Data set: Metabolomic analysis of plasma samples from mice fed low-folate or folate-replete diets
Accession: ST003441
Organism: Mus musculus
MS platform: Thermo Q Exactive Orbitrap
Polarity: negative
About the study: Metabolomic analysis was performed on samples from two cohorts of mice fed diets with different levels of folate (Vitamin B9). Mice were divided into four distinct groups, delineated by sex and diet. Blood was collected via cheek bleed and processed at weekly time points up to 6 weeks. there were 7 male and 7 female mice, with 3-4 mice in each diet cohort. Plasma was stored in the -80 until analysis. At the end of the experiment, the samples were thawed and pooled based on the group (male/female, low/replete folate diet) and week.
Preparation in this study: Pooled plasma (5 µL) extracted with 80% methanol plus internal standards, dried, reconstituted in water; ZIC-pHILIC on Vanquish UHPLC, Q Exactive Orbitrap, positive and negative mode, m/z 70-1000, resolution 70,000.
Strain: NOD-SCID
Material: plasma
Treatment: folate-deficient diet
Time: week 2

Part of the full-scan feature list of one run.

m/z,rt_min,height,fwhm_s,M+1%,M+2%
143.108,0.21,3.3e5,13,-,-
125.900,0.35,4.9e4,13,-,-
139.007,0.47,4.1e5,28,-,-
143.108,0.55,3.3e5,22,-,-
125.900,0.55,5.2e4,18,-,-
89.025,0.65,3.4e5,11,-,-
106.041,0.83,6.5e4,67,-,-
132.057,0.83,3.7e4,45,-,-
125.900,0.87,5.3e4,23,-,-
139.007,0.91,4.1e5,7,-,-
143.108,0.91,3.4e5,13,-,-
79.957,0.95,4.4e4,13,-,-
89.025,0.97,3.4e5,13,-,-
310.903,0.97,4.7e4,84,-,-
125.900,1.01,5.3e4,14,-,-
89.025,1.05,3.3e5,7,-,-
214.833,1.13,5.6e4,86,-,-
79.957,1.21,4.4e4,31,-,-
343.065,1.27,6.0e4,84,-,-
139.007,1.31,4.3e5,20,-,-
194.869,1.31,7.9e4,84,-,-
474.844,1.33,8.1e4,84,-,-
205.833,1.33,4.2e4,45,-,-
139.007,1.39,4.3e5,8,-,-
125.900,1.39,6.0e4,18,-,-
196.867,1.45,7.3e4,79,-,-
212.835,1.45,5.9e4,69,-,-
169.834,1.45,4.2e4,28,-,-
368.012,1.47,6.9e4,7,-,-
365.017,1.49,1.0e5,8,-,-
297.085,1.51,2.5e5,8,41,-
366.015,1.51,1.7e5,9,-,-
367.014,1.51,1.5e5,8,-,-
671.074,1.51,1.3e5,8,-,-
501.766,1.51,9.0e4,8,-,-
462.258,1.51,8.6e4,7,-,-
461.250,1.51,7.9e4,5,-,-
765.563,1.51,7.7e4,7,-,-
136.863,1.51,4.8e4,5,-,-
279.735,1.53,3.7e5,10,-,-
296.086,1.53,3.7e5,8,-,-
473.284,1.53,2.4e5,8,-,-
669.077,1.53,1.6e5,7,-,-
499.750,1.53,1.3e5,6,-,-
93.732,1.53,1.3e5,9,-,-
280.744,1.53,8.7e4,7,-,-
501.261,1.53,7.7e4,5,-,-
276.210,1.53,6.0e4,5,-,-
342.136,1.53,4.0e4,8,-,-
626.275,1.55,4.0e5,9,-,-
534.303,1.55,3.5e5,9,33,-
773.540,1.55,3.1e5,21,-,-
264.210,1.55,2.0e5,22,-,-
864.546,1.55,1.9e5,12,-,-
901.371,1.55,1.9e5,9,59,30
616.466,1.55,1.6e5,10,-,-
653.305,1.55,1.4e5,10,-,-
94.068,1.55,1.1e5,9,-,-
618.481,1.55,1.1e5,8,-,-
285.264,1.55,1.1e5,5,-,-
406.279,1.55,8.2e4,5,-,-
91.178,1.55,7.6e4,8,-,-
72.703,1.55,7.3e4,6,-,-
527.412,1.55,7.2e4,7,-,-
488.255,1.55,7.0e4,5,-,-
602.448,1.55,6.3e4,6,-,-
341.006,1.55,6.2e4,5,-,-
98.398,1.57,4.2e5,24,-,-
328.287,1.57,3.6e5,9,-,-
434.310,1.57,3.3e5,9,-,-
881.525,1.57,3.1e5,18,-,-
747.523,1.57,2.9e5,26,-,-
575.471,1.57,2.7e5,14,-,-
456.275,1.57,2.3e5,8,-,-
769.509,1.57,2.3e5,10,39,-
533.459,1.57,2.2e5,10,-,-
284.296,1.57,1.8e5,7,-,-
590.449,1.57,1.8e5,12,-,-
574.455,1.57,1.7e5,12,-,-
804.560,1.57,1.7e5,6,-,-
363.364,1.57,1.4e5,6,-,-
697.296,1.57,1.3e5,6,-,-
535.474,1.57,1.2e5,8,-,-
367.360,1.57,1.1e5,10,-,-
298.276,1.57,1.0e5,5,-,-
507.370,1.57,8.7e4,7,-,-
730.483,1.57,6.7e4,5,-,-
791.545,1.57,6.3e4,7,-,-
359.333,1.57,5.8e4,5,-,-
95.395,1.57,5.1e4,7,-,-
833.524,1.59,4.8e5,12,-,-
698.491,1.59,4.4e5,23,-,-
501.396,1.59,3.6e5,22,-,-
561.492,1.59,2.6e5,20,-,-
780.559,1.59,2.5e5,12,-,-
96.288,1.59,2.5e5,16,-,-
577.486,1.59,2.4e5,9,47,-
98.510,1.59,2.1e5,20,-,-
890.561,1.59,2.1e5,12,86,-
741.530,1.59,1.7e5,10,-,-
503.412,1.59,1.6e5,9,-,-
531.443,1.59,1.5e5,8,-,-
361.349,1.59,1.4e5,7,-,-
723.497,1.59,1.4e5,9,-,-
96.399,1.59,1.4e5,9,-,-
498.931,1.59,1.1e5,7,-,-
326.271,1.59,9.8e4,6,-,-
288.741,1.59,7.9e4,7,-,-
337.349,1.59,6.5e4,6,-,-
94.180,1.59,6.3e4,5,-,-
763.517,1.61,3.2e5,20,-,-
672.472,1.61,2.3e5,7,-,-
127.898,1.61,1.1e5,8,-,-
746.516,1.63,4.7e5,17,-,-
421.228,1.63,4.5e5,15,23,-
756.560,1.63,4.5e5,22,44,-
764.529,1.63,4.1e5,18,47,-
93.621,1.63,3.6e5,14,-,-
114.936,1.63,3.6e5,205,-,-
721.484,1.63,2.8e5,15,-,-
283.244,1.63,2.7e5,17,-,-
286.223,1.63,2.5e5,9,-,-
911.570,1.63,2.5e5,10,-,-
836.551,1.63,2.3e5,12,-,-
788.526,1.63,2.2e5,9,-,-
748.532,1.63,2.0e5,22,-,-
477.396,1.63,1.8e5,7,-,-
96.735,1.63,1.1e5,8,-,-
766.544,1.65,4.0e5,23,-,-
909.556,1.65,3.3e5,26,81,-
792.546,1.65,3.2e5,28,46,-
449.365,1.65,3.0e5,20,-,-
834.528,1.65,2.5e5,20,-,-
695.471,1.65,2.5e5,23,-,-
475.381,1.65,2.5e5,8,-,-
700.504,1.65,2.4e5,29,-,-
125.900,1.65,2.3e5,17,-,-
509.290,1.65,2.2e5,10,-,-
573.455,1.65,2.0e5,10,-,-
308.297,1.65,1.9e5,8,-,-
812.550,1.65,1.5e5,7,-,-
297.281,1.67,4.1e5,14,-,-
823.584,1.67,3.3e5,9,-,-
91.065,1.67,3.0e5,18,-,-
571.168,1.67,2.7e5,16,-,-
774.546,1.67,2.6e5,23,-,-
250.195,1.67,2.6e5,16,-,-
365.344,1.67,2.6e5,12,-,-
93.845,1.67,2.1e5,17,-,-
223.673,1.67,1.6e5,11,-,-
98.396,1.67,1.4e5,14,-,-
738.512,1.68,4.8e5,17,40,-
287.231,1.68,2.7e5,20,-,-
673.485,1.68,2.6e5,17,-,-
722.518,1.68,2.5e5,7,-,-
279.164,1.68,2.2e5,11,-,-
91.178,1.68,2.0e5,24,-,-
517.391,1.68,1.7e5,10,-,-
763.567,1.70,4.5e5,16,60,-
275.202,1.70,4.3e5,14,-,-
70.314,1.70,3.6e5,15,-,-
790.544,1.70,2.4e5,13,-,-
343.229,1.70,2.1e5,13,-,-
832.576,1.70,1.9e5,10,-,-
521.422,1.70,1.8e5,15,-,-
562.495,1.70,1.4e5,15,-,-
445.334,1.72,4.7e5,14,-,-
205.160,1.72,4.4e5,14,-,-
388.156,1.72,4.3e5,15,-,-
265.218,1.72,4.0e5,15,-,-
761.551,1.72,3.3e5,17,-,-
222.163,1.72,3.0e5,19,-,-
254.250,1.72,3.0e5,24,-,-
329.192,1.72,2.8e5,18,-,-
231.168,1.72,2.7e5,17,-,-
725.515,1.72,2.7e5,16,-,-
90.952,1.72,2.4e5,11,-,-
94.180,1.72,2.1e5,10,-,-
321.244,1.72,1.9e5,15,-,-
266.151,1.72,1.9e5,8,-,-
502.399,1.72,1.9e5,14,-,-
508.259,1.72,1.8e5,17,-,-
519.407,1.72,1.8e5,24,-,-
447.349,1.74,4.6e5,18,-,-
293.213,1.74,4.5e5,16,-,-
443.318,1.74,4.0e5,18,-,-
209.155,1.74,3.9e5,14,-,-
390.241,1.74,3.6e5,13,-,-
742.543,1.74,3.5e5,17,-,-
419.318,1.74,2.9e5,19,-,-
224.179,1.74,2.4e5,13,-,-
578.380,1.74,2.4e5,13,-,-
293.249,1.74,2.3e5,8,-,-
767.548,1.74,2.3e5,22,-,-
726.516,1.74,2.2e5,18,-,-
94.069,1.74,2.2e5,21,-,-
71.013,1.74,1.8e5,11,-,-
195.176,1.76,4.2e5,7,-,-
265.157,1.76,3.8e5,8,-,-
255.341,1.76,3.8e5,16,-,-
849.611,1.76,3.5e5,68,-,-
417.302,1.76,3.2e5,16,-,-
482.241,1.76,2.9e5,18,-,-
196.985,1.76,2.6e5,13,-,-
79.957,1.76,1.3e5,10,-,-
377.201,1.78,4.0e5,13,-,-
463.344,1.78,3.0e5,17,-,-
210.163,1.78,2.3e5,9,-,-
337.239,1.78,2.1e5,9,-,-
315.255,1.78,2.0e5,14,-,-
493.314,1.78,1.4e5,22,-,-
267.197,1.80,4.0e5,13,-,-
873.612,1.80,3.6e5,44,-,-
461.328,1.80,3.2e5,11,-,-
612.392,1.80,2.8e5,15,-,-
750.550,1.80,2.3e5,17,-,-
125.001,1.80,2.2e5,8,-,-
265.181,1.80,2.2e5,15,-,-
314.243,1.80,1.7e5,7,-,-
78.958,1.80,1.7e5,23,-,-
490.295,1.82,3.7e5,21,-,-
577.377,1.82,3.4e5,16,-,-
339.255,1.82,3.2e5,13,-,-
469.366,1.82,3.0e5,14,-,-
188.097,1.82,3.0e5,13,-,-
583.259,1.82,2.9e5,9,-,-
289.054,1.82,2.7e5,6,-,-
508.278,1.82,1.9e5,7,-,-
313.240,1.84,4.5e5,15,-,-
211.171,1.84,4.1e5,13,-,-
462.273,1.84,4.0e5,15,-,-
928.575,1.84,3.8e5,18,-,-
411.243,1.84,3.8e5,22,-,-
305.050,1.84,2.8e5,7,-,-
254.177,1.84,2.7e5,5,-,-
479.299,1.84,2.7e5,18,-,-
507.254,1.84,2.1e5,16,-,-
294.180,1.84,1.9e5,26,-,-
251.129,1.84,1.9e5,13,-,-
267.161,1.84,1.8e5,16,-,-
335.224,1.84,1.6e5,15,-,-
574.318,1.84,1.4e5,14,-,-
723.498,1.84,1.3e5,25,-,-
570.344,1.86,4.1e5,21,-,-
566.328,1.86,3.8e5,20,-,-
610.376,1.86,3.8e5,23,-,-
550.316,1.86,3.5e5,22,-,-
484.259,1.86,3.4e5,25,-,-
419.258,1.86,2.5e5,32,-,-
125.901,1.86,2.5e5,11,-,-
269.140,1.86,2.4e5,9,-,-
503.301,1.86,2.3e5,23,-,-
240.169,1.86,2.1e5,14,-,-
496.281,1.86,2.1e5,18,-,-
227.166,1.86,2.1e5,16,-,-
361.240,1.86,1.8e5,10,-,-
542.347,1.86,1.8e5,18,-,-
952.576,1.86,1.8e5,17,86,-
78.959,1.86,1.7e5,20,-,-
554.348,1.86,1.6e5,15,-,-
152.992,1.86,1.5e5,16,-,-
389.271,1.86,1.5e5,24,-,-
595.291,1.86,1.2e5,14,-,-
790.544,1.86,1.1e5,10,-,-
127.898,1.86,1.1e5,11,-,-
488.279,1.88,4.5e5,22,-,-
371.209,1.88,4.4e5,9,-,-
579.392,1.88,4.0e5,22,-,-
252.161,1.88,3.0e5,7,-,-
223.135,1.88,2.4e5,14,-,-
465.283,1.88,2.2e5,17,-,-
598.375,1.88,2.0e5,20,-,-
603.465,1.88,1.7e5,14,-,-
494.266,1.88,1.7e5,16,-,-
96.735,1.88,9.3e4,26,-,-
492.311,1.90,4.8e5,18,-,-
180.019,1.90,4.6e5,25,-,-
211.134,1.90,3.4e5,11,-,-
930.588,1.90,2.9e5,14,-,-
485.267,1.90,2.7e5,13,-,-
181.124,1.90,2.7e5,8,-,-
98.398,1.90,2.5e5,10,-,-
932.604,1.90,2.2e5,17,-,-
270.172,1.90,2.0e5,6,-,-
228.161,1.90,2.0e5,6,-,-
249.150,1.90,1.9e5,11,-,-
238.145,1.90,1.7e5,8,-,-
455.220,1.90,1.5e5,16,-,-
632.360,1.90,1.1e5,13,-,-
207.140,1.90,1.1e5,13,-,-
578.312,1.91,4.8e5,21,36,-
407.221,1.91,4.3e5,17,-,-
163.113,1.91,3.1e5,25,-,-
954.590,1.91,2.4e5,16,-,-
492.250,1.91,1.9e5,14,-,-
956.606,1.91,1.9e5,13,64,-
240.161,1.91,1.6e5,9,-,-
327.255,1.91,1.5e5,5,-,-
179.092,1.93,4.5e5,8,-,-
226.182,1.93,3.2e5,18,-,-
431.220,1.93,2.2e5,22,-,-
436.285,1.93,1.8e5,11,-,-
166.041,1.93,1.5e5,7,-,-
201.150,1.93,1.4e5,16,-,-
167.038,1.93,1.4e5,7,-,-
149.134,1.93,1.3e5,10,-,-
224.130,1.95,4.5e5,9,-,-
149.010,1.95,2.3e5,8,-,-
726.518,1.95,1.8e5,18,-,-
989.664,1.95,1.7e5,10,-,-
287.223,1.95,1.5e5,10,-,-
197.119,1.95,1.4e5,16,-,-
262.145,1.95,1.2e5,9,-,-
109.975,1.95,9.7e4,10,-,-
263.166,1.95,9.0e4,7,-,-
149.097,1.97,4.3e5,9,-,-
468.251,1.97,3.6e5,23,-,-
904.575,1.97,2.9e5,15,-,-
325.239,1.97,2.2e5,9,-,-
929.577,1.97,2.1e5,13,-,-
365.141,1.97,2.0e5,8,-,-
564.333,1.97,1.8e5,20,-,-
156.116,1.97,1.8e5,7,-,-
162.116,1.97,1.6e5,8,-,-
231.161,1.97,1.5e5,13,-,-
177.093,1.99,2.3e5,8,-,-
256.192,1.99,2.1e5,8,-,-
121.102,1.99,2.0e5,6,-,-
125.001,1.99,1.4e5,10,-,-
379.142,1.99,1.4e5,14,-,-
214.145,1.99,1.3e5,7,-,-
323.162,1.99,1.2e5,7,-,-
551.320,1.99,1.1e5,9,-,-
933.609,1.99,1.1e5,7,-,-
281.177,2.01,3.7e5,10,-,-
203.129,2.01,2.7e5,7,-,-
369.157,2.01,1.9e5,8,-,-
333.208,2.01,1.3e5,15,-,-
568.328,2.01,1.2e5,17,-,-
268.156,2.01,1.2e5,18,-,-
214.182,2.01,1.1e5,9,-,-
308.069,2.01,1.0e5,13,-,-
345.208,2.03,4.1e5,13,27,-
245.049,2.03,3.3e5,9,-,-
281.269,2.03,2.5e5,7,-,-
147.118,2.03,2.2e5,7,-,-
381.205,2.03,1.6e5,17,-,-
528.295,2.03,1.5e5,14,-,-
823.586,2.03,1.4e5,18,-,-
893.581,2.03,1.2e5,16,-,-
370.156,2.03,1.1e5,6,-,-
127.113,2.03,1.1e5,8,-,-
357.175,2.03,1.1e5,6,-,-
542.309,2.03,1.0e5,12,-,-
408.225,2.03,9.7e4,10,-,-
311.224,2.05,4.4e5,10,-,-
367.141,2.05,1.9e5,10,-,-
125.900,2.05,1.6e5,10,-,-
425.232,2.05,1.6e5,14,-,-
874.619,2.05,1.2e5,35,-,-
91.178,2.05,1.1e5,8,-,-
309.208,2.07,3.4e5,9,-,-
163.077,2.07,3.3e5,6,-,-
238.109,2.07,2.5e5,235,-,-
187.098,2.07,2.0e5,7,-,-
321.193,2.07,1.6e5,9,-,-
277.145,2.07,1.4e5,8,-,-
341.235,2.07,8.7e4,7,-,-
423.253,2.07,8.7e4,6,-,-
299.224,2.07,7.8e4,5,-,-
181.088,2.07,7.5e4,53,-,-
337.134,2.09,2.2e5,10,-,-
225.150,2.09,2.1e5,8,-,-
158.119,2.09,1.9e5,5,-,-
243.174,2.09,1.5e5,7,-,-
305.144,2.09,1.4e5,5,-,-
143.072,2.09,1.4e5,147,-,-
154.100,2.09,1.3e5,9,-,-
145.124,2.09,8.2e4,10,-,-
583.259,2.11,4.7e5,10,28,-
222.081,2.11,2.7e5,5,-,-
295.157,2.11,2.7e5,9,31,-
94.069,2.11,1.6e5,21,-,-
209.130,2.11,1.5e5,7,-,-
229.145,2.11,1.3e5,21,-,-
668.402,2.11,1.3e5,8,-,-
373.152,2.11,1.1e5,6,-,-
239.130,2.11,8.8e4,9,-,-
415.199,2.13,3.9e5,6,-,-
405.266,2.13,2.7e5,10,-,-
207.067,2.13,2.6e5,7,-,-
295.192,2.13,2.1e5,9,-,-
307.192,2.13,1.7e5,8,-,-
297.208,2.13,1.6e5,6,-,-
591.321,2.13,1.1e5,8,-,-
279.136,2.13,9.3e4,5,-,-
860.610,2.13,6.4e4,10,-,-
173.119,2.14,3.3e5,7,-,-
142.100,2.14,3.0e5,6,-,-
344.209,2.14,2.4e5,7,-,-
